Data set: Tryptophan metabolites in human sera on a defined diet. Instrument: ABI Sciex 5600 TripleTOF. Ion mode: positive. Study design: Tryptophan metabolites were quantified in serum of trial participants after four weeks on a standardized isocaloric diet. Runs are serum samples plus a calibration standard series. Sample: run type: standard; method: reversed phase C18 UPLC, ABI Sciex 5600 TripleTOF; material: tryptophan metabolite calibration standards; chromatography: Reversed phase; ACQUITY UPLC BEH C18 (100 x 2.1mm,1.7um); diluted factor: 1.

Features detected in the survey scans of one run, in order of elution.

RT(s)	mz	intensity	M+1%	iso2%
407	52.008	4.8e1	-	-
407	71.054	4.5e1	-	-
409	234.889	2.2e2	-	-
409	235.197	2.2e2	-	-
409	193.143	2.2e2	-	-
409	124.051	2.2e2	-	-
409	160.981	2.1e2	-	-
409	138.994	2.1e2	-	-
409	184.906	1.9e2	-	-
409	141.997	1.9e2	-	-
409	392.337	1.8e2	-	-
409	260.969	1.8e2	-	-
409	151.939	1.8e2	-	-
409	118.950	1.8e2	-	-
409	104.018	1.6e2	-	-
409	158.098	1.6e2	-	-
409	234.118	1.5e2	-	-
409	163.128	1.5e2	-	-
409	336.171	1.5e2	-	-
409	171.098	1.5e2	-	-
409	110.019	1.5e2	-	-
409	235.235	1.5e2	-	-
409	151.128	1.4e2	-	-
409	170.100	1.4e2	-	-
409	113.117	1.3e2	-	-
409	184.982	1.3e2	-	-
409	136.125	1.2e2	-	-
409	114.066	1.2e2	-	-
409	192.160	1.1e2	-	-
409	95.093	1.1e2	-	-
409	158.134	1.1e2	-	-
409	104.080	1.1e2	-	-
409	195.099	1.0e2	-	-
409	108.054	1.0e2	-	-
409	179.126	9.8e1	-	-
409	187.129	9.5e1	-	-
409	185.946	8.8e1	-	-
409	109.039	8.7e1	-	-
409	290.899	8.6e1	-	-
409	86.948	8.6e1	-	-
409	116.081	7.9e1	-	-
409	111.054	7.9e1	-	-
409	123.111	7.1e1	-	-
409	129.965	6.3e1	-	-
409	185.981	6.3e1	-	-
409	276.944	6.1e1	-	-
409	174.133	5.5e1	-	-
412	116.983	1.4e2	-	-
412	169.109	1.1e2	-	-
412	68.998	1.0e2	-	-
412	243.148	7.6e1	-	-
416	61.011	1.5e2	-	-
416	245.915	9.7e1	-	-
416	105.945	3.8e1	-	-
419	132.079	2.1e2	-	-
419	104.964	2.0e2	-	-
419	223.196	2.0e2	-	-
419	115.097	1.9e2	-	-
419	206.047	1.9e2	-	-
419	223.934	1.8e2	-	-
419	241.097	1.8e2	-	-
419	144.978	1.8e2	-	-
419	94.073	1.7e2	-	-
419	187.011	1.7e2	-	-
419	111.124	1.6e2	-	-
419	137.110	1.5e2	-	-
419	206.973	1.5e2	-	-
419	142.101	1.5e2	-	-
419	213.909	1.4e2	-	-
419	135.939	1.4e2	-	-
419	153.143	1.4e2	-	-
419	96.670	1.4e2	-	-
419	132.116	1.3e2	-	-
419	171.168	1.3e2	-	-
419	242.923	1.3e2	-	-
419	108.971	1.2e2	-	-
419	165.108	1.1e2	-	-
419	162.988	1.0e2	-	-
419	77.945	1.0e2	-	-
419	128.082	9.3e1	-	-
419	137.978	8.7e1	-	-
419	88.082	8.5e1	-	-
419	95.980	8.0e1	-	-
419	85.035	6.8e1	-	-
421	199.117	2.2e2	-	-
421	251.215	1.6e2	-	-
421	207.973	8.3e1	-	-
423	293.893	1.6e2	-	-
423	154.103	1.6e2	-	-
423	98.068	1.5e2	-	-
423	235.018	1.4e2	-	-
423	107.095	1.3e2	-	-
423	157.102	1.3e2	-	-
423	168.123	1.3e2	-	-
423	161.981	1.1e2	-	-
423	116.937	1.1e2	-	-
423	185.115	9.8e1	-	-
423	261.163	8.7e1	-	-
423	268.134	8.3e1	-	-
428	112.086	1.4e2	-	-
